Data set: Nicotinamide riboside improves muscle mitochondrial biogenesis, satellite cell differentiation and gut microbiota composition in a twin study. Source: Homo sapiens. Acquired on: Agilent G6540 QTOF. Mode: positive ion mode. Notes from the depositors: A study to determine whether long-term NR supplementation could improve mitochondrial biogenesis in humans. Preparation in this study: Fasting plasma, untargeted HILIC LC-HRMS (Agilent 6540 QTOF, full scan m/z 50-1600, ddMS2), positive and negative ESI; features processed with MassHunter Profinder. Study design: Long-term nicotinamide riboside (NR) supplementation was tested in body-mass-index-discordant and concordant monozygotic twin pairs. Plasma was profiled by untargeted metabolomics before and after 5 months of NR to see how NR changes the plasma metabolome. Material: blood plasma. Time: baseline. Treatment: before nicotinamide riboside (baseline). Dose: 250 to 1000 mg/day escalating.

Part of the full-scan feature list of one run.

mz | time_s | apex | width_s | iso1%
147.983 | 5 | 7.0e2 | 4 | -
484.413 | 5 | 4.3e2 | 4 | -
209.164 | 7 | 1.0e3 | 7 | -
421.352 | 7 | 4.2e2 | 4 | -
163.128 | 7 | 3.8e2 | 5 | -
242.220 | 8 | 8.9e2 | 7 | -
288.229 | 8 | 7.5e2 | 5 | -
410.352 | 8 | 5.2e2 | 5 | -
327.200 | 8 | 4.4e2 | 3 | -
472.372 | 8 | 5.3e2 | 14 | -
149.072 | 8 | 3.9e2 | 4 | -
364.144 | 9 | 5.2e2 | 9 | -
240.197 | 9 | 4.3e2 | 5 | -
92.933 | 10 | 6.2e2 | 4 | -
337.324 | 10 | 5.7e2 | 16 | -
272.259 | 10 | 4.3e2 | 7 | -
356.077 | 10 | 6.0e2 | 5 | -
127.086 | 10 | 5.4e2 | 5 | -
119.088 | 10 | 4.2e2 | 5 | -
155.117 | 11 | 6.9e2 | 4 | -
298.047 | 11 | 5.4e2 | 10 | -
225.125 | 11 | 4.5e2 | 7 | -
398.375 | 11 | 4.0e2 | 7 | -
435.177 | 11 | 4.3e2 | 6 | -
680.513 | 11 | 3.8e2 | 6 | -
392.348 | 11 | 3.8e2 | 7 | -
272.231 | 12 | 6.5e2 | 18 | -
244.264 | 12 | 6.1e2 | 9 | -
210.158 | 12 | 5.9e2 | 7 | -
422.350 | 12 | 4.9e2 | 3 | -
216.195 | 12 | 4.4e2 | 10 | -
365.342 | 13 | 7.2e2 | 12 | -
156.112 | 13 | 6.4e2 | 13 | -
396.355 | 13 | 5.9e2 | 13 | -
392.287 | 13 | 4.3e2 | 15 | -
440.379 | 13 | 7.3e2 | 3 | -
228.231 | 13 | 5.5e2 | 5 | -
341.131 | 13 | 5.2e2 | 4 | -
124.039 | 13 | 4.9e2 | 15 | -
566.569 | 13 | 4.8e2 | 15 | -
218.076 | 13 | 4.6e2 | 9 | -
62.929 | 13 | 4.4e2 | 15 | -
542.426 | 13 | 3.9e2 | 6 | -
235.133 | 14 | 6.3e2 | 6 | -
143.155 | 14 | 5.0e2 | 6 | -
283.179 | 14 | 4.2e2 | 6 | -
391.342 | 15 | 8.7e2 | 17 | -
365.347 | 15 | 7.4e2 | 11 | -
172.169 | 15 | 3.9e2 | 9 | -
421.352 | 15 | 3.9e2 | 13 | -
410.346 | 15 | 5.3e2 | 9 | -
173.129 | 15 | 4.9e2 | 6 | -
150.076 | 15 | 4.6e2 | 10 | -
142.123 | 16 | 5.5e2 | 15 | -
172.098 | 16 | 6.3e2 | 13 | -
462.322 | 16 | 4.8e2 | 16 | -
260.162 | 16 | 4.1e2 | 5 | -
279.158 | 16 | 4.1e2 | 5 | -
156.138 | 17 | 5.3e2 | 5 | -
398.370 | 17 | 4.5e2 | 6 | -
453.345 | 17 | 4.4e2 | 16 | -
290.106 | 17 | 3.9e2 | 6 | -
199.128 | 18 | 1.2e3 | 20 | -
354.341 | 18 | 5.4e2 | 6 | -
394.316 | 18 | 5.3e2 | 5 | -
426.371 | 18 | 4.2e2 | 6 | -
196.123 | 18 | 3.8e2 | 6 | -
378.325 | 18 | 8.1e2 | 13 | -
312.159 | 18 | 6.9e2 | 7 | -
364.143 | 18 | 6.0e2 | 8 | -
290.284 | 18 | 4.7e2 | 10 | -
234.096 | 18 | 4.4e2 | 7 | -
352.323 | 18 | 4.2e2 | 12 | -
484.409 | 19 | 5.6e2 | 9 | -
392.340 | 19 | 4.3e2 | 4 | -
133.077 | 19 | 4.2e2 | 6 | -
144.138 | 19 | 3.9e2 | 13 | -
358.093 | 19 | 8.8e2 | 16 | -
242.223 | 19 | 8.5e2 | 16 | -
164.143 | 19 | 5.4e2 | 11 | -
498.402 | 19 | 5.2e2 | 6 | -
131.161 | 19 | 5.2e2 | 6 | -
167.156 | 19 | 4.8e2 | 5 | -
156.139 | 19 | 4.3e2 | 4 | -
372.277 | 20 | 5.5e2 | 7 | -
267.205 | 20 | 4.7e2 | 6 | -
170.129 | 20 | 4.6e2 | 14 | -
155.117 | 20 | 4.4e2 | 9 | -
300.202 | 21 | 9.1e2 | 6 | -
364.307 | 21 | 7.7e2 | 7 | -
213.144 | 21 | 7.5e2 | 9 | -
585.475 | 21 | 6.0e2 | 12 | -
152.100 | 21 | 3.8e2 | 6 | -
157.169 | 21 | 5.6e2 | 10 | -
379.327 | 21 | 5.1e2 | 5 | -
382.378 | 21 | 5.0e2 | 10 | -
200.201 | 21 | 4.7e2 | 5 | -
74.096 | 21 | 4.6e2 | 9 | -
372.347 | 21 | 4.5e2 | 10 | -
200.165 | 21 | 4.4e2 | 10 | -
166.122 | 21 | 4.1e2 | 14 | -
319.282 | 22 | 6.8e2 | 6 | -
354.338 | 22 | 5.2e2 | 6 | -
234.098 | 22 | 5.2e2 | 5 | -
223.990 | 22 | 4.5e2 | 12 | -
128.107 | 22 | 4.3e2 | 9 | -
228.230 | 22 | 4.2e2 | 6 | -
437.374 | 22 | 3.8e2 | 5 | -
218.078 | 22 | 5.2e2 | 6 | -
406.205 | 22 | 3.8e2 | 10 | -
428.338 | 23 | 1.2e3 | 18 | -
122.055 | 23 | 1.2e3 | 5 | -
79.989 | 23 | 3.8e2 | 9 | -
112.039 | 23 | 3.8e2 | 6 | -
193.143 | 24 | 8.8e2 | 15 | -
242.220 | 24 | 5.9e2 | 4 | -
440.384 | 24 | 5.2e2 | 6 | -
251.182 | 24 | 6.3e2 | 6 | -
283.176 | 24 | 4.8e2 | 9 | -
968.770 | 25 | 1.7e3 | 2 | -
628.499 | 25 | 9.0e2 | 18 | -
1224.794 | 26 | 2.0e3 | 2 | -
922.781 | 26 | 1.9e3 | 2 | -
601.425 | 27 | 2.4e3 | 4 | 54
588.443 | 27 | 2.0e3 | 3 | -
675.466 | 27 | 1.9e3 | 2 | -
494.274 | 27 | 1.9e3 | 2 | -
555.445 | 27 | 2.4e3 | 4 | -
620.341 | 27 | 2.3e3 | 3 | -
609.477 | 27 | 2.2e3 | 2 | -
621.513 | 27 | 2.2e3 | 2 | -
607.464 | 27 | 2.1e3 | 4 | -
618.329 | 27 | 2.0e3 | 3 | -
225.102 | 27 | 1.9e3 | 2 | -
672.523 | 27 | 1.1e3 | 7 | -
503.409 | 28 | 2.4e3 | 2 | -
752.376 | 28 | 2.2e3 | 7 | -
363.310 | 28 | 2.2e3 | 6 | -
330.264 | 28 | 2.1e3 | 3 | -
443.349 | 28 | 1.7e3 | 2 | -
497.420 | 28 | 1.7e3 | 4 | -
223.170 | 28 | 1.5e3 | 4 | -
253.217 | 28 | 1.4e3 | 2 | -
541.450 | 29 | 2.0e3 | 6 | -
302.138 | 29 | 1.9e3 | 4 | -
293.211 | 29 | 1.9e3 | 3 | -
150.127 | 29 | 1.6e3 | 6 | -
644.493 | 29 | 1.6e3 | 6 | -
211.170 | 29 | 1.4e3 | 3 | -
317.211 | 29 | 1.4e3 | 2 | -
311.222 | 29 | 2.2e3 | 2 | -
639.324 | 29 | 1.6e3 | 4 | -
59.049 | 29 | 1.5e3 | 3 | -
882.435 | 30 | 1.8e3 | 5 | -
718.390 | 30 | 1.5e3 | 3 | -
753.375 | 30 | 1.3e3 | 4 | -
808.400 | 30 | 1.1e3 | 3 | -
578.283 | 30 | 1.9e3 | 2 | -
276.196 | 30 | 1.9e3 | 7 | -
428.337 | 30 | 1.5e3 | 9 | -
810.413 | 30 | 1.4e3 | 5 | -
590.313 | 30 | 1.4e3 | 3 | -
566.283 | 31 | 2.1e3 | 2 | -
754.383 | 31 | 1.9e3 | 5 | -
603.302 | 31 | 1.8e3 | 2 | -
227.171 | 31 | 1.8e3 | 4 | -
708.347 | 31 | 1.8e3 | 4 | -
940.473 | 31 | 1.7e3 | 3 | -
710.361 | 31 | 1.7e3 | 3 | -
638.337 | 31 | 1.7e3 | 5 | -
1012.498 | 31 | 1.4e3 | 6 | 71
766.387 | 31 | 1.2e3 | 4 | 58
494.262 | 31 | 1.2e3 | 3 | -
397.309 | 31 | 1.2e3 | 2 | -
636.327 | 31 | 1.2e3 | 2 | -
513.274 | 31 | 1.1e3 | 5 | -
172.133 | 31 | 1.0e3 | 7 | -
666.334 | 32 | 2.5e3 | 4 | -
151.096 | 32 | 2.2e3 | 11 | -
561.290 | 32 | 2.2e3 | 2 | -
768.397 | 32 | 2.2e3 | 3 | 47
226.158 | 32 | 1.9e3 | 4 | -
896.447 | 32 | 1.8e3 | 4 | 45
139.123 | 32 | 1.8e3 | 14 | -
840.423 | 32 | 1.7e3 | 4 | 44
1070.536 | 32 | 1.5e3 | 3 | -
105.954 | 32 | 1.5e3 | 5 | -
838.408 | 32 | 1.3e3 | 2 | 60
883.440 | 32 | 1.2e3 | 5 | -
968.473 | 32 | 1.1e3 | 2 | -
696.348 | 32 | 1.0e3 | 2 | -
337.144 | 32 | 8.6e2 | 9 | -
824.407 | 32 | 7.3e2 | 4 | -
211.144 | 32 | 2.5e3 | 3 | -
796.396 | 32 | 2.2e3 | 5 | 48
898.462 | 32 | 2.0e3 | 4 | 58
884.446 | 32 | 1.9e3 | 4 | -
530.282 | 32 | 1.8e3 | 7 | -
559.275 | 32 | 1.7e3 | 2 | -
475.217 | 32 | 1.7e3 | 2 | -
1142.562 | 32 | 1.2e3 | 4 | 58
923.013 | 32 | 1.2e3 | 11 | -
1026.509 | 32 | 1.2e3 | 4 | -
347.124 | 32 | 1.2e3 | 3 | -
969.475 | 32 | 1.1e3 | 2 | -
128.108 | 32 | 1.0e3 | 4 | -
242.176 | 32 | 1.0e3 | 4 | -
148.112 | 32 | 1.0e3 | 10 | -
322.283 | 32 | 9.8e2 | 9 | -
580.299 | 32 | 9.6e2 | 4 | -
1084.533 | 32 | 7.6e2 | 4 | -
1098.536 | 32 | 7.3e2 | 4 | -
538.535 | 32 | 6.7e2 | 9 | -
1040.516 | 32 | 5.7e2 | 3 | -
350.326 | 33 | 2.2e3 | 10 | 31
926.458 | 33 | 2.0e3 | 6 | 53
1028.525 | 33 | 1.7e3 | 4 | -
970.484 | 33 | 1.7e3 | 3 | 57
489.234 | 33 | 1.5e3 | 4 | -
1014.507 | 33 | 1.5e3 | 5 | 49
826.410 | 33 | 1.3e3 | 4 | -
1200.600 | 33 | 1.2e3 | 2 | -
1100.547 | 33 | 1.2e3 | 7 | -
510.255 | 33 | 1.0e3 | 2 | -
854.426 | 33 | 9.1e2 | 6 | -
890.450 | 33 | 7.9e2 | 5 | -
347.314 | 33 | 5.5e2 | 6 | -
712.341 | 33 | 1.8e3 | 2 | -
1158.591 | 33 | 1.8e3 | 3 | 69
239.082 | 33 | 1.4e3 | 2 | -
1144.571 | 33 | 1.4e3 | 4 | 58
633.258 | 33 | 1.3e3 | 4 | -
1056.522 | 33 | 1.3e3 | 5 | 81
408.331 | 33 | 1.2e3 | 6 | -
199.132 | 33 | 9.7e2 | 10 | -
59.060 | 33 | 9.5e2 | 4 | -
804.412 | 33 | 7.7e2 | 4 | -
784.395 | 33 | 7.7e2 | 3 | -
1272.623 | 33 | 7.6e2 | 8 | -
129.102 | 33 | 7.5e2 | 7 | -
1187.588 | 33 | 6.6e2 | 5 | -
593.333 | 34 | 2.5e3 | 2 | -
178.087 | 34 | 1.6e3 | 2 | -
162.127 | 34 | 1.4e3 | 7 | -
1288.654 | 34 | 1.2e3 | 3 | 62
681.238 | 34 | 1.1e3 | 6 | -
239.149 | 34 | 1.0e3 | 9 | -
955.472 | 34 | 9.5e2 | 5 | 93
1086.538 | 34 | 9.0e2 | 7 | -
948.474 | 34 | 8.7e2 | 6 | 75
1274.636 | 34 | 8.4e2 | 7 | -
234.222 | 34 | 7.0e2 | 9 | -
226.160 | 35 | 1.8e3 | 7 | -
483.408 | 35 | 1.5e3 | 56 | -
203.065 | 35 | 1.0e3 | 11 | -
868.435 | 35 | 8.7e2 | 6 | 82
378.329 | 35 | 7.3e2 | 7 | -
1230.612 | 35 | 7.0e2 | 6 | -
479.204 | 35 | 2.2e3 | 2 | -
480.213 | 35 | 1.8e3 | 4 | -
529.210 | 35 | 1.7e3 | 4 | -
532.297 | 35 | 1.7e3 | 2 | -
571.460 | 35 | 1.3e3 | 7 | -
1418.720 | 35 | 8.8e2 | 2 | -
768.375 | 35 | 4.7e2 | 5 | -
195.148 | 36 | 1.0e3 | 9 | -
998.493 | 36 | 1.0e3 | 4 | 89
984.492 | 36 | 8.8e2 | 5 | -
1020.511 | 36 | 8.3e2 | 5 | -
927.967 | 36 | 7.5e2 | 4 | 94
565.567 | 36 | 7.1e2 | 8 | -
194.117 | 37 | 1.2e3 | 12 | -
155.118 | 37 | 1.1e3 | 4 | -
282.280 | 37 | 1.0e3 | 9 | -
617.260 | 37 | 1.0e3 | 5 | -
934.475 | 37 | 8.3e2 | 4 | 66
195.186 | 37 | 6.9e2 | 13 | -
898.448 | 37 | 6.1e2 | 3 | -
152.071 | 37 | 1.3e3 | 2 | -
605.236 | 37 | 1.0e3 | 3 | -
182.191 | 37 | 9.5e2 | 3 | -
1376.704 | 37 | 7.9e2 | 2 | -
461.158 | 37 | 6.7e2 | 2 | -
1064.534 | 37 | 6.4e2 | 3 | -
223.217 | 37 | 5.6e2 | 4 | -
601.264 | 38 | 1.4e3 | 5 | -
182.154 | 38 | 8.3e2 | 6 | -
708.500 | 38 | 6.7e2 | 4 | -
971.489 | 38 | 6.5e2 | 3 | -
237.231 | 38 | 5.8e2 | 4 | -
991.492 | 38 | 5.2e2 | 5 | -
1128.555 | 38 | 5.2e2 | 3 | -
687.227 | 38 | 2.2e3 | 3 | -
703.204 | 38 | 1.8e3 | 2 | -
537.536 | 38 | 1.3e3 | 12 | -
333.300 | 38 | 1.1e3 | 8 | -
193.141 | 38 | 1.0e3 | 4 | -
123.116 | 38 | 9.8e2 | 2 | -
913.464 | 38 | 7.6e2 | 4 | -
1000.499 | 38 | 7.0e2 | 6 | -
385.352 | 38 | 5.8e2 | 4 | -
454.372 | 38 | 5.1e2 | 4 | -
169.097 | 39 | 2.4e3 | 2 | -
226.217 | 39 | 1.5e3 | 3 | -
178.159 | 39 | 1.4e3 | 2 | -
137.115 | 39 | 6.2e2 | 4 | -
886.629 | 40 | 2.1e3 | 2 | -
1559.131 | 41 | 2.4e3 | 4 | -
446.326 | 42 | 1.6e3 | 2 | -
714.541 | 42 | 1.2e3 | 3 | -
166.063 | 42 | 1.1e3 | 4 | -
448.342 | 42 | 9.8e2 | 4 | -
690.543 | 43 | 2.3e3 | 2 | 54
386.326 | 43 | 2.1e3 | 2 | -
1487.093 | 43 | 1.9e3 | 2 | -
123.056 | 43 | 1.6e3 | 2 | -
239.090 | 43 | 6.5e2 | 5 | -
316.212 | 43 | 2.5e3 | 2 | -
382.297 | 43 | 2.4e3 | 2 | -
826.597 | 43 | 2.4e3 | 4 | -
850.598 | 43 | 1.0e3 | 3 | -
133.085 | 43 | 8.4e2 | 2 | -
852.612 | 43 | 8.0e2 | 6 | -
688.521 | 43 | 6.0e2 | 6 | -
849.638 | 43 | 5.2e2 | 5 | -
1497.096 | 43 | 4.6e2 | 4 | -
1340.818 | 44 | 2.1e3 | 2 | 104
168.124 | 44 | 2.1e3 | 2 | -
1482.086 | 44 | 1.8e3 | 4 | 88
801.594 | 44 | 1.3e3 | 3 | -
1485.102 | 44 | 8.7e2 | 4 | -
739.544 | 44 | 7.8e2 | 4 | -
802.592 | 44 | 2.3e3 | 3 | 56
300.202 | 44 | 8.7e2 | 3 | -
206.139 | 44 | 8.7e2 | 2 | -
100.075 | 44 | 7.3e2 | 8 | -
385.308 | 44 | 6.7e2 | 8 | -
700.527 | 45 | 2.3e3 | 2 | 44
354.264 | 45 | 1.7e3 | 3 | 31
137.113 | 45 | 8.5e2 | 7 | -
739.510 | 46 | 1.3e3 | 2 | -
175.097 | 46 | 7.4e2 | 5 | -
703.543 | 46 | 5.2e2 | 6 | -
418.142 | 46 | 4.7e2 | 5 | -
430.332 | 46 | 1.5e3 | 4 | -
816.597 | 46 | 1.5e3 | 5 | -
478.300 | 46 | 1.1e3 | 3 | -
818.510 | 46 | 1.1e3 | 11 | -
412.311 | 46 | 1.0e3 | 3 | -
363.311 | 46 | 7.0e2 | 37 | -
846.537 | 46 | 6.6e2 | 9 | -
385.350 | 46 | 6.0e2 | 4 | -
680.519 | 46 | 4.7e2 | 4 | -
164.074 | 47 | 1.5e3 | 3 | -
664.457 | 47 | 1.5e3 | 19 | -
139.050 | 47 | 1.1e3 | 3 | -
719.573 | 47 | 8.5e2 | 5 | -
845.527 | 47 | 7.4e2 | 7 | -
601.471 | 47 | 4.7e2 | 9 | -
192.139 | 48 | 1.7e3 | 6 | -
716.534 | 48 | 1.5e3 | 4 | -
820.524 | 48 | 1.3e3 | 7 | 55
428.377 | 48 | 9.4e2 | 4 | -
665.245 | 48 | 8.9e2 | 15 | -
717.548 | 48 | 8.1e2 | 6 | -
391.343 | 48 | 8.0e2 | 20 | -
229.200 | 48 | 5.8e2 | 7 | -
825.568 | 48 | 5.7e2 | 6 | -
849.649 | 48 | 5.4e2 | 7 | -
365.343 | 48 | 4.8e2 | 9 | -
749.532 | 48 | 2.5e3 | 3 | -
515.413 | 48 | 1.7e3 | 13 | 50
364.248 | 48 | 1.7e3 | 6 | -
237.231 | 48 | 7.9e2 | 6 | -
533.443 | 48 | 6.4e2 | 17 | -
272.257 | 48 | 6.1e2 | 4 | -
585.479 | 48 | 5.0e2 | 6 | -
172.098 | 48 | 4.9e2 | 4 | -
244.191 | 49 | 1.8e3 | 19 | -
395.356 | 49 | 1.3e3 | 38 | -
336.318 | 49 | 9.5e2 | 7 | -
414.331 | 49 | 7.4e2 | 4 | -
109.076 | 49 | 6.8e2 | 4 | -
710.206 | 49 | 5.9e2 | 19 | -
186.186 | 49 | 5.8e2 | 4 | -
584.262 | 49 | 2.5e3 | 17 | -
288.290 | 49 | 1.7e3 | 12 | -
1390.816 | 49 | 6.2e2 | 4 | -
131.162 | 49 | 5.8e2 | 15 | -
159.157 | 49 | 4.0e2 | 8 | -
86.060 | 50 | 1.8e3 | 2 | -
470.385 | 50 | 1.1e3 | 5 | -
716.346 | 50 | 7.3e2 | 2 | -
128.071 | 50 | 6.9e2 | 4 | -
372.348 | 50 | 5.1e2 | 6 | -
206.190 | 50 | 4.4e2 | 10 | -
337.322 | 50 | 3.9e2 | 4 | -
682.363 | 51 | 2.2e3 | 3 | 27
105.954 | 51 | 1.5e3 | 14 | -
319.128 | 51 | 1.3e3 | 7 | -
